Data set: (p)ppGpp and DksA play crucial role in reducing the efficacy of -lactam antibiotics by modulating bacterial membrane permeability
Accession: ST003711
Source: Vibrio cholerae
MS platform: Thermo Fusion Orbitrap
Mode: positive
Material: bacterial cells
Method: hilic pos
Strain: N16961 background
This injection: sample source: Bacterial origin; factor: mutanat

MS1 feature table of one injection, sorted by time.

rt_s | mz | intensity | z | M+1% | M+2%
317 | 222.7960 | 9.0e3 | - | - | -
317 | 692.3769 | 7.8e3 | - | - | -
317 | 452.3219 | 7.4e3 | - | - | -
317 | 694.3741 | 7.2e3 | - | - | -
317 | 616.4471 | 7.2e3 | - | - | -
317 | 166.0534 | 7.2e3 | - | - | -
317 | 209.9962 | 7.2e3 | - | - | -
317 | 152.0706 | 6.2e3 | - | - | -
317 | 427.3784 | 5.4e3 | - | - | -
319 | 346.1974 | 4.3e4 | - | - | -
319 | 394.6492 | 3.1e4 | - | - | -
319 | 225.9701 | 2.5e4 | - | - | -
319 | 544.5117 | 1.8e4 | - | - | -
319 | 392.6518 | 1.6e4 | - | - | -
319 | 408.6260 | 1.6e4 | - | - | -
319 | 219.1340 | 1.5e4 | - | - | -
319 | 414.6180 | 1.5e4 | - | - | -
319 | 488.5505 | 1.3e4 | - | - | -
319 | 454.6049 | 1.1e4 | - | - | -
319 | 366.8190 | 9.7e3 | - | - | -
319 | 118.0322 | 9.0e3 | - | - | -
319 | 289.7771 | 8.3e3 | - | - | -
319 | 324.7114 | 7.9e3 | - | - | -
319 | 162.1125 | 7.6e3 | - | - | -
319 | 301.9002 | 7.2e3 | - | - | -
319 | 372.6585 | 7.1e3 | - | - | -
319 | 548.5066 | 7.1e3 | - | - | -
319 | 313.1143 | 6.4e3 | - | - | -
319 | 376.6781 | 6.4e3 | - | - | -
319 | 204.9276 | 5.7e3 | - | - | -
321 | 336.6907 | 5.1e4 | - | - | -
321 | 113.1074 | 2.6e4 | - | - | -
321 | 618.4443 | 1.2e4 | - | - | -
321 | 231.0490 | 1.2e4 | - | - | -
321 | 562.4832 | 1.1e4 | - | - | -
321 | 152.1071 | 1.0e4 | - | - | -
321 | 466.5844 | 9.8e3 | - | - | -
321 | 287.7798 | 9.4e3 | - | - | -
321 | 230.0959 | 8.4e3 | - | - | -
321 | 384.1531 | 7.8e3 | - | - | -
321 | 634.4186 | 7.4e3 | - | - | -
321 | 188.1281 | 5.6e3 | - | - | -
321 | 511.5748 | 5.3e3 | - | - | -
323 | 162.0761 | 6.4e4 | - | - | -
323 | 688.1563 | 5.8e4 | - | - | -
323 | 246.0973 | 4.4e4 | - | - | -
323 | 334.6935 | 3.5e4 | - | - | -
323 | 284.0531 | 3.4e4 | - | - | -
323 | 338.6880 | 3.3e4 | - | - | -
323 | 134.0813 | 1.6e4 | - | - | -
323 | 726.1124 | 1.5e4 | - | - | -
323 | 340.6855 | 1.4e4 | - | - | -
323 | 378.6752 | 1.3e4 | - | - | -
323 | 518.2824 | 1.2e4 | - | - | -
323 | 417.2345 | 9.9e3 | - | - | -
323 | 224.7932 | 9.8e3 | - | - | -
323 | 437.6426 | 9.8e3 | - | - | -
323 | 380.6725 | 9.7e3 | - | - | -
323 | 189.8900 | 9.7e3 | - | - | -
323 | 213.8472 | 9.3e3 | - | - | -
323 | 298.7258 | 8.6e3 | - | - | -
323 | 526.5405 | 8.3e3 | - | - | -
323 | 361.7124 | 8.0e3 | - | - | -
323 | 191.8871 | 6.6e3 | - | - | -
323 | 506.5466 | 5.7e3 | - | - | -
324 | 468.5818 | 2.3e4 | - | - | -
324 | 139.9147 | 1.6e4 | - | - | -
324 | 116.8910 | 1.6e4 | - | - | -
324 | 208.1445 | 1.4e4 | - | - | -
324 | 472.5765 | 1.4e4 | - | - | -
324 | 546.5091 | 1.3e4 | - | - | -
324 | 248.7813 | 1.1e4 | - | - | -
324 | 363.7098 | 9.7e3 | - | - | -
324 | 130.0500 | 9.5e3 | - | - | -
324 | 530.5351 | 8.5e3 | - | - | -
324 | 347.7358 | 7.9e3 | - | - | -
324 | 421.6683 | 7.1e3 | - | - | -
324 | 252.1806 | 7.1e3 | - | - | -
324 | 450.6111 | 6.7e3 | - | - | -
324 | 474.5741 | 6.2e3 | - | - | -
324 | 246.8405 | 6.2e3 | - | - | -
324 | 374.6557 | 6.1e3 | - | - | -
324 | 448.5884 | 6.1e3 | - | - | -
324 | 636.4156 | 6.0e3 | - | - | -
324 | 490.5480 | 5.8e3 | - | - | -
326 | 244.7870 | 2.7e4 | - | - | -
326 | 284.0868 | 1.8e4 | - | - | -
326 | 448.7926 | 1.0e4 | - | - | -
326 | 156.9840 | 9.8e3 | - | - | -
326 | 406.1112 | 8.2e3 | - | - | -
326 | 158.0964 | 7.9e3 | - | - | -
326 | 604.4679 | 7.6e3 | - | - | -
326 | 374.2288 | 7.6e3 | - | - | -
326 | 133.0860 | 7.5e3 | - | - | -
326 | 293.1748 | 7.2e3 | - | - | -
326 | 409.2716 | 7.0e3 | - | - | -
326 | 134.0635 | 6.9e3 | - | - | -
326 | 456.6025 | 6.8e3 | - | - | -
326 | 722.5096 | 6.0e3 | - | - | -
326 | 213.9345 | 5.8e3 | - | - | -
326 | 365.7072 | 5.6e3 | - | - | -
326 | 255.1452 | 5.5e3 | - | - | -
326 | 333.1769 | 5.5e3 | - | - | -
326 | 302.7506 | 5.4e3 | - | - | -
328 | 206.0482 | 6.4e4 | - | - | -
328 | 199.1805 | 3.8e4 | - | - | -
328 | 410.6234 | 3.2e4 | - | - | -
328 | 396.6466 | 2.7e4 | - | - | -
328 | 246.7840 | 2.7e4 | - | - | -
328 | 262.9718 | 2.5e4 | - | - | -
328 | 479.1872 | 2.1e4 | - | - | -
328 | 189.1234 | 2.1e4 | - | - | -
328 | 269.1609 | 2.0e4 | - | - | -
328 | 300.9277 | 1.8e4 | - | - | -
328 | 246.1449 | 1.1e4 | - | - | -
328 | 118.1227 | 9.9e3 | - | - | -
328 | 125.1074 | 7.0e3 | - | - | -
328 | 317.1820 | 6.6e3 | - | - | -
328 | 564.4803 | 5.2e3 | - | - | -
330 | 148.0605 | 6.3e4 | - | - | -
330 | 148.0969 | 4.6e4 | - | - | -
330 | 193.9980 | 3.2e4 | - | - | -
330 | 138.0550 | 2.5e4 | - | - | -
330 | 318.7196 | 2.4e4 | - | - | -
330 | 155.0815 | 2.2e4 | - | - | -
330 | 239.1060 | 2.2e4 | - | - | -
330 | 486.5532 | 2.1e4 | - | - | -
330 | 96.9219 | 2.1e4 | - | - | -
330 | 517.1432 | 1.9e4 | - | - | -
330 | 560.4858 | 1.2e4 | - | - | -
330 | 528.5376 | 1.2e4 | - | - | -
330 | 178.0241 | 1.2e4 | - | - | -
330 | 175.1635 | 1.1e4 | - | - | -
330 | 487.2189 | 1.0e4 | - | - | -
330 | 188.1645 | 9.6e3 | - | - | -
330 | 347.1926 | 9.0e3 | - | - | -
330 | 98.9190 | 8.5e3 | - | - | -
330 | 553.3690 | 6.6e3 | - | - | -
331 | 175.0017 | 7.2e4 | - | - | -
331 | 260.7609 | 4.8e4 | - | - | -
331 | 262.7580 | 4.7e4 | - | - | -
331 | 198.0873 | 4.0e4 | - | - | -
331 | 186.8283 | 3.4e4 | - | - | -
331 | 269.0881 | 2.6e4 | - | - | -
331 | 470.5792 | 2.5e4 | - | - | -
331 | 268.1040 | 2.2e4 | - | - | -
331 | 184.1444 | 1.7e4 | - | - | -
331 | 452.6076 | 1.3e4 | - | - | -
331 | 141.1638 | 9.2e3 | - | - | -
331 | 304.7427 | 8.8e3 | - | - | -
331 | 368.8891 | 8.4e3 | - | - | -
331 | 345.7385 | 7.4e3 | - | - | -
331 | 330.9240 | 7.3e3 | - | - | -
331 | 678.4003 | 6.4e3 | - | - | -
331 | 404.8567 | 6.3e3 | - | - | -
331 | 326.2075 | 6.3e3 | - | - | -
331 | 632.4212 | 5.7e3 | - | - | -
331 | 119.0162 | 5.5e3 | - | - | -
331 | 540.5173 | 5.2e3 | - | - | -
331 | 190.0126 | 5.2e3 | - | - | -
333 | 136.0758 | 7.7e4 | 1 | 8 | -
333 | 320.7167 | 3.4e4 | - | - | -
333 | 257.9929 | 2.7e4 | - | - | -
333 | 148.0394 | 2.6e4 | - | - | -
333 | 203.0217 | 2.5e4 | - | - | -
333 | 338.9815 | 2.2e4 | - | - | -
333 | 264.7554 | 2.2e4 | - | - | -
333 | 301.0256 | 2.0e4 | - | - | -
333 | 188.8252 | 1.9e4 | - | - | -
333 | 202.1438 | 1.9e4 | - | - | -
333 | 251.7333 | 1.9e4 | - | - | -
333 | 286.1762 | 1.9e4 | - | - | -
333 | 331.9256 | 1.7e4 | - | - | -
333 | 219.0266 | 1.5e4 | - | - | -
333 | 150.0550 | 1.3e4 | - | - | -
333 | 242.0190 | 1.2e4 | - | - | -
333 | 315.9516 | 1.2e4 | - | - | -
333 | 141.0053 | 1.2e4 | - | - | -
333 | 376.9375 | 1.1e4 | - | - | -
333 | 328.9269 | 1.1e4 | - | - | -
333 | 170.8544 | 1.0e4 | - | - | -
333 | 460.2401 | 1.0e4 | - | - | -
333 | 256.9825 | 9.8e3 | - | - | -
333 | 119.0492 | 9.2e3 | - | - | -
333 | 448.2899 | 8.9e3 | - | - | -
333 | 135.0679 | 8.5e3 | - | - | -
333 | 169.0374 | 7.7e3 | - | - | -
333 | 172.8514 | 7.5e3 | - | - | -
333 | 302.7456 | 6.8e3 | - | - | -
333 | 178.1227 | 6.8e3 | - | - | -
333 | 352.9713 | 6.1e3 | - | - | -
333 | 306.7400 | 5.8e3 | - | - | -
335 | 315.0927 | 5.7e4 | - | - | -
335 | 199.1077 | 4.4e4 | - | - | -
335 | 244.1656 | 2.8e4 | - | - | -
335 | 279.0388 | 2.0e4 | - | - | -
335 | 123.0441 | 1.7e4 | - | - | -
335 | 297.2399 | 1.3e4 | - | - | -
335 | 147.0441 | 1.2e4 | - | - | -
335 | 232.0007 | 1.1e4 | - | - | -
335 | 266.1136 | 1.1e4 | - | - | -
335 | 366.8918 | 9.7e3 | - | - | -
335 | 134.0601 | 8.9e3 | - | - | -
335 | 268.1656 | 8.9e3 | - | - | -
335 | 185.9952 | 8.5e3 | - | - | -
335 | 333.9228 | 7.8e3 | - | - | -
335 | 136.1050 | 7.0e3 | - | - | -
335 | 292.2200 | 6.2e3 | - | - | -
335 | 402.8596 | 6.0e3 | - | - | -
337 | 205.1183 | 2.3e4 | - | - | -
337 | 454.8607 | 1.9e4 | - | - | -
337 | 153.1023 | 1.7e4 | - | - | -
337 | 546.7646 | 1.6e4 | - | - | -
337 | 158.9965 | 6.2e3 | - | - | -
339 | 70.0653 | 8.3e4 | - | - | -
339 | 175.1441 | 6.9e4 | - | - | -
339 | 306.9956 | 6.5e4 | - | - | -
339 | 396.9022 | 5.8e4 | - | - | -
339 | 269.0397 | 4.1e4 | - | - | -
339 | 191.9824 | 3.6e4 | - | - | -
339 | 380.9282 | 3.6e4 | - | - | -
339 | 329.1643 | 3.2e4 | - | - | -
339 | 99.0918 | 2.9e4 | - | - | -
339 | 472.8320 | 2.8e4 | - | - | -
339 | 130.0863 | 2.7e4 | - | - | -
339 | 470.8348 | 2.7e4 | - | - | -
339 | 398.8996 | 2.5e4 | - | - | -
339 | 456.8581 | 2.0e4 | - | - | -
339 | 98.9843 | 1.7e4 | - | - | -
339 | 162.1125 | 1.6e4 | - | - | -
339 | 173.0210 | 1.6e4 | - | - | -
339 | 530.7906 | 1.5e4 | - | - | -
339 | 287.0119 | 1.5e4 | - | - | -
339 | 544.7675 | 1.3e4 | - | - | -
339 | 158.1176 | 1.2e4 | - | - | -
339 | 220.1544 | 1.1e4 | - | - | -
339 | 604.7230 | 1.1e4 | - | - | -
339 | 620.6971 | 1.0e4 | - | - | -
339 | 176.0084 | 9.7e3 | - | - | -
339 | 142.0863 | 8.5e3 | - | - | -
339 | 678.6560 | 6.7e3 | - | - | -
339 | 127.0867 | 5.9e3 | - | - | -
339 | 89.0598 | 5.4e3 | - | - | -
339 | 359.9835 | 5.2e3 | - | - | -
340 | 159.1128 | 7.3e4 | - | - | -
340 | 344.2657 | 5.4e4 | - | - | -
340 | 204.1595 | 2.4e4 | - | - | -
340 | 316.1868 | 1.2e4 | - | - | -
340 | 174.1489 | 1.2e4 | - | - | -
340 | 220.0638 | 1.1e4 | - | - | -
340 | 921.5084 | 1.1e4 | 3 | 87 | -
340 | 143.9948 | 8.8e3 | - | - | -
340 | 84.0809 | 7.9e3 | - | - | -
340 | 184.1809 | 7.0e3 | - | - | -
340 | 186.1489 | 6.9e3 | - | - | -
340 | 185.0214 | 6.0e3 | - | - | -
342 | 196.9524 | 4.2e4 | - | - | -
342 | 146.1652 | 2.8e4 | - | - | -
342 | 504.2664 | 1.7e4 | - | - | -
342 | 104.9924 | 1.3e4 | - | - | -
342 | 254.9304 | 1.3e4 | - | - | -
342 | 292.8863 | 1.1e4 | - | - | -
342 | 243.1340 | 1.1e4 | - | - | -
342 | 300.2018 | 8.7e3 | - | - | -
342 | 202.9693 | 6.8e3 | - | - | -
342 | 228.8180 | 6.5e3 | - | - | -
342 | 296.7286 | 5.6e3 | - | - | -
342 | 200.9966 | 5.5e3 | - | - | -
344 | 174.1601 | 8.6e4 | - | - | -
344 | 228.1707 | 8.4e4 | - | - | -
344 | 158.0125 | 7.3e4 | - | - | -
344 | 165.0509 | 6.8e4 | 1 | 16 | 16
344 | 114.8939 | 4.4e4 | - | - | -
344 | 166.1339 | 2.9e4 | - | - | -
344 | 122.9246 | 2.6e4 | - | - | -
344 | 142.0350 | 1.7e4 | - | - | -
344 | 246.0973 | 1.6e4 | - | - | -
344 | 242.7948 | 1.2e4 | - | - | -
344 | 199.0390 | 1.2e4 | - | - | -
344 | 534.2771 | 1.2e4 | - | - | -
344 | 278.9556 | 1.1e4 | - | - | -
344 | 154.0050 | 9.8e3 | - | - | -
344 | 184.0455 | 9.7e3 | - | - | -
344 | 388.9206 | 8.9e3 | - | - | -
344 | 244.7920 | 8.3e3 | - | - | -
344 | 366.8191 | 7.6e3 | - | - | -
344 | 226.8208 | 7.0e3 | - | - | -
344 | 246.8405 | 6.7e3 | - | - | -
344 | 298.7259 | 5.9e3 | - | - | -
344 | 112.1122 | 5.6e3 | - | - | -
344 | 118.0944 | 5.4e3 | - | - | -
346 | 234.9172 | 8.8e4 | 1 | 6 | 26
346 | 200.0230 | 8.6e4 | 1 | 7 | -
346 | 218.9433 | 5.5e4 | - | - | -
346 | 463.2399 | 1.4e4 | - | - | -
346 | 614.8145 | 1.2e4 | - | - | -
346 | 124.0244 | 1.2e4 | - | - | -
346 | 175.1078 | 1.2e4 | - | - | -
346 | 265.9828 | 1.1e4 | - | - | -
346 | 213.9345 | 1.0e4 | - | - | -
346 | 270.8849 | 8.8e3 | - | - | -
346 | 332.8943 | 8.7e3 | - | - | -
346 | 318.7248 | 7.1e3 | - | - | -
346 | 302.7507 | 6.8e3 | - | - | -
346 | 316.7274 | 6.8e3 | - | - | -
346 | 290.2690 | 6.7e3 | - | - | -
346 | 528.3030 | 6.6e3 | - | - | -
346 | 268.8314 | 6.4e3 | - | - | -
346 | 145.0972 | 6.0e3 | - | - | -
346 | 306.3004 | 5.8e3 | - | - | -
346 | 172.9079 | 5.5e3 | - | - | -
346 | 73.0762 | 5.3e3 | - | - | -
347 | 263.0697 | 5.9e4 | - | - | -
347 | 94.9297 | 4.3e4 | - | - | -
347 | 294.9294 | 3.4e4 | - | - | -
347 | 160.9014 | 3.3e4 | - | - | -
347 | 206.0482 | 2.6e4 | - | - | -
347 | 120.9663 | 2.6e4 | - | - | -
347 | 235.9932 | 2.0e4 | - | - | -
347 | 98.9755 | 1.8e4 | - | - | -
347 | 180.9785 | 1.7e4 | - | - | -
347 | 120.1020 | 1.5e4 | - | - | -
347 | 199.0012 | 1.3e4 | - | - | -
347 | 79.9899 | 1.0e4 | - | - | -
347 | 253.9653 | 9.1e3 | - | - | -
347 | 220.9414 | 8.6e3 | - | - | -
347 | 299.0141 | 8.5e3 | - | - | -
347 | 316.9204 | 8.3e3 | - | - | -
347 | 323.0988 | 7.3e3 | - | - | -
347 | 537.1658 | 7.1e3 | - | - | -
347 | 264.2534 | 6.8e3 | - | - | -
347 | 183.0615 | 6.7e3 | - | - | -
347 | 116.0166 | 6.7e3 | - | - | -
347 | 116.9860 | 6.6e3 | - | - | -
347 | 117.1136 | 6.5e3 | - | - | -
347 | 173.5419 | 6.3e3 | - | - | -
347 | 419.2138 | 5.8e3 | - | - | -
349 | 229.1547 | 7.1e4 | - | - | -
349 | 176.8753 | 6.3e4 | - | - | -
349 | 251.9671 | 6.2e4 | - | - | -
349 | 289.9230 | 2.4e4 | - | - | -
349 | 213.2074 | 1.8e4 | - | - | -
349 | 314.9880 | 1.8e4 | - | - | -
349 | 178.8735 | 1.4e4 | - | - | -
349 | 127.1231 | 1.3e4 | - | - | -
349 | 403.2189 | 1.0e4 | - | - | -
349 | 278.9519 | 8.7e3 | - | - | -
349 | 170.1288 | 7.8e3 | - | - | -
349 | 433.2294 | 6.1e3 | - | - | -
349 | 280.1625 | 6.1e3 | - | - | -
349 | 263.2493 | 5.4e3 | - | - | -
349 | 99.1169 | 5.1e3 | - | - | -
351 | 236.1493 | 2.8e4 | - | - | -
351 | 209.1285 | 2.1e4 | - | - | -
351 | 227.2230 | 1.5e4 | - | - | -
351 | 657.8672 | 1.4e4 | - | - | -
351 | 591.2982 | 1.2e4 | - | - | -
351 | 398.7591 | 1.2e4 | - | - | -
351 | 260.1857 | 1.1e4 | - | - | -
351 | 199.1693 | 9.8e3 | - | - | -
351 | 78.9558 | 8.9e3 | - | - | -
351 | 112.9785 | 8.2e3 | - | - | -
351 | 362.1923 | 8.0e3 | - | - | -
351 | 516.2664 | 7.5e3 | - | - | -
351 | 217.1071 | 6.7e3 | - | - | -
351 | 269.2112 | 6.3e3 | - | - | -
353 | 141.1135 | 9.0e4 | - | - | -
353 | 259.0925 | 8.4e4 | - | - | -
353 | 335.0043 | 6.2e4 | - | - | -
353 | 372.9602 | 2.2e4 | - | - | -
353 | 618.3095 | 2.1e4 | - | - | -
353 | 319.0304 | 2.0e4 | - | - | -
353 | 332.1817 | 1.8e4 | - | - | -
353 | 396.7617 | 1.5e4 | - | - | -
353 | 674.8594 | 1.5e4 | - | - | -
353 | 130.0976 | 1.4e4 | - | - | -
353 | 129.1387 | 1.2e4 | - | - | -
353 | 199.1917 | 1.0e4 | - | - | -
353 | 474.2562 | 9.8e3 | - | - | -
353 | 356.9863 | 9.7e3 | - | - | -
353 | 456.7175 | 9.7e3 | - | - | -
353 | 405.1981 | 9.6e3 | - | - | -
353 | 472.6915 | 9.3e3 | - | - | -
353 | 96.9278 | 8.3e3 | - | - | -
353 | 337.0025 | 7.7e3 | - | - | -
353 | 290.8811 | 6.9e3 | - | - | -
353 | 221.1384 | 5.2e3 | - | - | -
355 | 348.1766 | 1.6e4 | - | - | -
355 | 237.0039 | 1.4e4 | - | - | -
355 | 380.7878 | 1.3e4 | - | - | -
355 | 191.1026 | 1.2e4 | - | - | -
355 | 297.0484 | 1.2e4 | - | - | -
355 | 303.1664 | 1.1e4 | - | - | -
355 | 382.7850 | 1.0e4 | - | - | -
355 | 279.1006 | 9.9e3 | - | - | -
355 | 276.2534 | 9.3e3 | - | - | -
355 | 470.2805 | 9.2e3 | - | - | -
355 | 490.2510 | 7.0e3 | - | - | -
355 | 216.0867 | 5.2e3 | - | - | -
356 | 248.8964 | 5.9e4 | - | - | -
